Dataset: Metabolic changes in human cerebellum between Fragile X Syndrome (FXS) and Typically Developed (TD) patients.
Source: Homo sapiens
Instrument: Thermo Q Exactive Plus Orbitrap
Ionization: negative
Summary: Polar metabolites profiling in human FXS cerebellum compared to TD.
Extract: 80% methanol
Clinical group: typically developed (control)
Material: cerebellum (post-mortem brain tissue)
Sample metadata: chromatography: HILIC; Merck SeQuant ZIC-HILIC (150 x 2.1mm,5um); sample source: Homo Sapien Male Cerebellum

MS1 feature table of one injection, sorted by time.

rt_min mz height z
6.81 105.018 2.4e5 -
6.81 179.055 2.3e5 -
6.81 118.040 1.1e5 -
6.81 249.981 5.2e4 -
6.81 351.050 4.5e4 -
6.81 204.088 4.4e4 -
6.81 144.056 4.4e4 -
6.81 133.040 3.3e4 -
6.81 137.891 3.1e4 -
6.83 145.051 2.4e5 -
6.83 236.002 2.3e5 -
6.83 149.044 1.8e5 -
6.83 148.051 1.4e5 -
6.83 217.991 1.3e5 -
6.83 136.051 1.2e5 -
6.83 279.992 1.2e5 1
6.83 163.062 1.2e5 -
6.83 131.035 1.2e5 -
6.83 91.029 1.2e5 -
6.83 157.051 1.1e5 -
6.83 391.155 1.0e5 1
6.83 186.078 9.6e4 -
6.83 150.066 9.0e4 -
6.83 134.035 8.9e4 -
6.83 122.035 8.8e4 -
6.83 130.040 8.7e4 -
6.83 175.062 8.1e4 -
6.83 121.051 7.9e4 -
6.83 107.043 7.8e4 -
6.83 133.051 7.8e4 -
6.83 147.067 6.3e4 -
6.83 189.077 6.2e4 -
6.83 177.077 5.9e4 -
6.83 319.985 5.6e4 -
6.83 124.050 5.4e4 -
6.83 162.066 5.4e4 -
6.83 172.062 4.9e4 -
6.83 214.056 4.8e4 -
6.83 108.019 4.6e4 -
6.83 187.061 4.6e4 -
6.83 110.035 4.5e4 -
6.83 138.066 4.3e4 -
6.83 417.061 3.5e4 1
6.83 147.029 3.2e4 -
6.83 173.046 3.1e4 -
6.83 184.061 3.1e4 -
6.83 166.061 3.0e4 -
6.83 146.035 3.0e4 -
6.83 383.123 1.7e5 1
6.83 399.097 8.4e4 1
6.83 276.983 2.7e4 -
6.85 133.991 2.5e5 -
6.85 265.044 1.2e5 1
6.85 405.105 5.2e4 1
6.85 332.135 4.5e4 1
6.85 258.015 4.4e4 1
6.85 297.977 4.3e4 1
6.85 251.986 3.9e4 -
6.85 421.079 3.9e4 -
6.85 272.884 3.8e4 -
6.85 233.984 3.5e4 -
6.85 177.040 2.9e4 -
6.85 255.019 2.7e4 -
6.86 253.997 5.8e4 -
6.88 219.992 7.0e4 -
6.88 297.987 6.5e4 -
6.88 404.105 4.8e4 -
6.88 112.039 4.1e4 -
6.88 163.039 3.4e4 -
6.90 273.077 3.7e4 -
6.93 195.905 1.6e5 -
6.93 201.906 5.1e4 -
6.93 155.070 3.0e4 -
6.95 114.933 2.5e5 -
6.95 116.932 3.7e4 -
6.95 237.871 1.1e5 -
6.97 283.069 1.1e5 1
6.97 192.911 6.0e4 -
7.00 196.903 4.7e4 -
7.00 220.887 2.8e4 -
7.02 114.933 2.0e5 -
7.02 116.931 3.1e4 -
7.05 139.975 1.1e5 -
7.05 158.892 6.0e4 -
7.05 152.923 3.0e4 -
7.05 172.142 2.9e4 -
7.05 182.931 2.8e4 -
7.05 338.019 3.8e4 1
7.07 145.051 1.9e5 -
7.07 148.051 1.2e5 -
7.07 163.061 9.6e4 -
7.07 134.035 8.8e4 -
7.07 186.078 7.3e4 -
7.07 82.028 7.1e4 -
7.07 124.051 6.3e4 -
7.07 97.039 5.3e4 -
7.07 189.077 5.1e4 -
7.07 110.035 4.6e4 -
7.07 204.913 4.2e4 -
7.07 125.035 4.0e4 -
